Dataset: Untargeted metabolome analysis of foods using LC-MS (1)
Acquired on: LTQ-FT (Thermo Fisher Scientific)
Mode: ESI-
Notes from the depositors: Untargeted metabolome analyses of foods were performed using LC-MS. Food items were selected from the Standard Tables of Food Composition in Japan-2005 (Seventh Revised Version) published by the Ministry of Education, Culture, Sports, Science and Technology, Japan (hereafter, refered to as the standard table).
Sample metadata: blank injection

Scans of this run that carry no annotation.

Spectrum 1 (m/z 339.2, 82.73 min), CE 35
ion 183.1: 11
ion 295.3: 6
ion 311.2: 3
ion 321.3: 100
ion 322.2: 3
ion 323.3: 20

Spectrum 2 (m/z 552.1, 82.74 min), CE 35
ion 203.8: 16
ion 219.9: 42
ion 221.9: 94
ion 454.3: 28
ion 455.3: 72
ion 456.3: 100
ion 506.3: 20
ion 514.2: 36
ion 516.2: 68
ion 533.4: 37

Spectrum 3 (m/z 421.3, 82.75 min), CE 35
ion 291.2: 12
ion 325.4: 11
ion 339.3: 43
ion 357.4: 67
ion 359.5: 10
ion 375.0: 24
ion 385.2: 12
ion 386.3: 23
ion 403.2: 100
ion 404.2: 9

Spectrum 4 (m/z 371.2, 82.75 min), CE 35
ion 201.0: 4
ion 241.2: 3
ion 271.3: 3
ion 277.3: 3
ion 313.3: 5
ion 327.3: 11
ion 335.3: 9
ion 343.4: 3
ion 353.3: 100
ion 355.3: 5

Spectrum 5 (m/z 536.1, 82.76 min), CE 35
ion 243.9: 10
ion 399.3: 11
ion 420.2: 12
ion 440.1: 20
ion 446.3: 41
ion 493.2: 17
ion 498.1: 29
ion 499.6: 85
ion 500.2: 100
ion 518.5: 22

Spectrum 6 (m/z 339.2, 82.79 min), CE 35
ion 183.0: 17
ion 245.1: 2
ion 275.1: 3
ion 294.7: 2
ion 321.3: 100
ion 323.2: 15

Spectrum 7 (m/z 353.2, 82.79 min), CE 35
ion 237.3: 4
ion 259.2: 20
ion 285.2: 4
ion 291.2: 4
ion 309.2: 9
ion 317.2: 5
ion 325.6: 3
ion 335.3: 100
ion 336.2: 11
ion 337.2: 28

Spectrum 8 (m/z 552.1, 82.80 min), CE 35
ion 219.9: 40
ion 221.9: 55
ion 454.2: 20
ion 455.3: 25
ion 456.3: 100
ion 506.1: 30
ion 507.1: 13
ion 514.1: 37
ion 515.8: 51
ion 533.8: 26

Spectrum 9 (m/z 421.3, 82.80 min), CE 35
ion 188.5: 25
ion 325.3: 46
ion 339.2: 49
ion 357.4: 100
ion 359.4: 29
ion 375.0: 56
ion 375.9: 16
ion 377.2: 17
ion 385.1: 20
ion 403.4: 92

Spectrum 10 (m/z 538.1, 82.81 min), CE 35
ion 470.3: 16
ion 475.3: 12
ion 492.4: 16
ion 493.4: 20
ion 500.0: 47
ion 501.1: 15
ion 502.1: 100
ion 519.2: 26
ion 520.1: 39
ion 529.0: 22

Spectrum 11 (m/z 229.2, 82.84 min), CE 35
ion 135.1: 6
ion 167.2: 7
ion 168.8: 7
ion 181.1: 7
ion 183.1: 50
ion 201.2: 9
ion 209.0: 13
ion 211.1: 100
ion 212.3: 7
ion 213.1: 21

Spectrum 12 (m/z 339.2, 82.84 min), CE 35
ion 183.1: 14
ion 183.9: 2
ion 295.2: 5
ion 319.3: 3
ion 321.3: 100
ion 322.2: 3
ion 323.3: 25

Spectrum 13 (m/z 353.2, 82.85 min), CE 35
ion 259.2: 15
ion 285.2: 3
ion 309.4: 5
ion 311.0: 3
ion 315.0: 3
ion 317.3: 4
ion 325.3: 3
ion 335.3: 100
ion 336.1: 3
ion 337.3: 27

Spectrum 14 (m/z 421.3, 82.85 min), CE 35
ion 325.3: 41
ion 339.4: 29
ion 357.3: 67
ion 375.2: 11
ion 377.3: 31
ion 378.2: 11
ion 385.3: 28
ion 402.8: 19
ion 403.4: 100
ion 412.7: 19

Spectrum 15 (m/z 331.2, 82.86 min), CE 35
ion 295.3: 3
ion 313.3: 100
ion 315.4: 4

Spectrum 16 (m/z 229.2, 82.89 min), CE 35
ion 75.0: 4
ion 125.2: 8
ion 165.1: 5
ion 169.1: 10
ion 183.2: 39
ion 185.0: 23
ion 201.0: 6
ion 209.3: 7
ion 211.0: 100
ion 213.1: 22

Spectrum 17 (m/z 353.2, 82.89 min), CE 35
ion 183.0: 4
ion 259.3: 12
ion 285.1: 2
ion 291.4: 2
ion 306.9: 2
ion 309.2: 6
ion 317.3: 8
ion 335.2: 100
ion 336.3: 4
ion 337.3: 19

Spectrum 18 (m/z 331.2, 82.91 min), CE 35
ion 268.1: 2
ion 313.3: 100
ion 315.3: 3

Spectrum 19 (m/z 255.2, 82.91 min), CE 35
ion 183.0: 8
ion 193.2: 5
ion 195.2: 4
ion 208.9: 5
ion 211.1: 74
ion 216.9: 8
ion 225.2: 8
ion 237.1: 100
ion 238.0: 4
ion 239.1: 7

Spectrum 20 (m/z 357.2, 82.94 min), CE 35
ion 229.1: 3
ion 285.3: 5
ion 299.1: 3
ion 313.3: 2
ion 321.3: 3
ion 323.3: 11
ion 339.3: 100
ion 341.2: 11

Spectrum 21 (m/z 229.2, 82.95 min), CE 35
ion 74.9: 10
ion 92.9: 7
ion 167.1: 15
ion 169.2: 6
ion 183.2: 68
ion 184.9: 17
ion 187.1: 6
ion 193.3: 7
ion 211.1: 100
ion 213.0: 9

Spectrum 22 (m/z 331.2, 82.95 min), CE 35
ion 268.3: 3
ion 313.3: 100
ion 315.4: 4

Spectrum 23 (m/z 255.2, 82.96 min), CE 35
ion 96.8: 3
ion 153.2: 4
ion 183.0: 10
ion 195.1: 11
ion 211.2: 79
ion 217.0: 6
ion 219.1: 10
ion 225.2: 6
ion 237.2: 100
ion 239.2: 4

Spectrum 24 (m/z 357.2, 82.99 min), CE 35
ion 243.2: 2
ion 271.2: 3
ion 285.3: 5
ion 299.2: 3
ion 313.2: 3
ion 315.2: 2
ion 321.2: 2
ion 323.4: 9
ion 339.2: 100
ion 341.3: 10

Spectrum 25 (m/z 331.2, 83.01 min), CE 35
ion 313.2: 100
ion 315.3: 3

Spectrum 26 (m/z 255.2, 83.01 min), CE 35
ion 153.1: 7
ion 181.3: 8
ion 183.3: 20
ion 184.0: 6
ion 193.0: 7
ion 195.2: 11
ion 211.2: 97
ion 216.9: 8
ion 219.2: 8
ion 237.2: 100

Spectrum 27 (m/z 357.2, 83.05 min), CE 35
ion 229.1: 3
ion 243.2: 2
ion 257.3: 2
ion 263.3: 3
ion 271.3: 2
ion 299.4: 3
ion 323.3: 15
ion 339.3: 100
ion 340.7: 3
ion 341.4: 13

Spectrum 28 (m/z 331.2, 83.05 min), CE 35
ion 268.2: 3
ion 313.3: 100
ion 315.4: 2

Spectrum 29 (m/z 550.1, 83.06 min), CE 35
ion 201.9: 18
ion 219.9: 76
ion 421.1: 4
ion 454.3: 100
ion 481.8: 7
ion 496.2: 5
ion 504.4: 5
ion 514.3: 39
ion 531.7: 5
ion 532.6: 6

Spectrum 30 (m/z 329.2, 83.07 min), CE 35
ion 241.2: 4
ion 249.2: 11
ion 267.2: 8
ion 269.2: 6
ion 283.3: 5
ion 285.2: 46
ion 293.3: 17
ion 311.3: 100
ion 312.6: 5
ion 313.3: 16
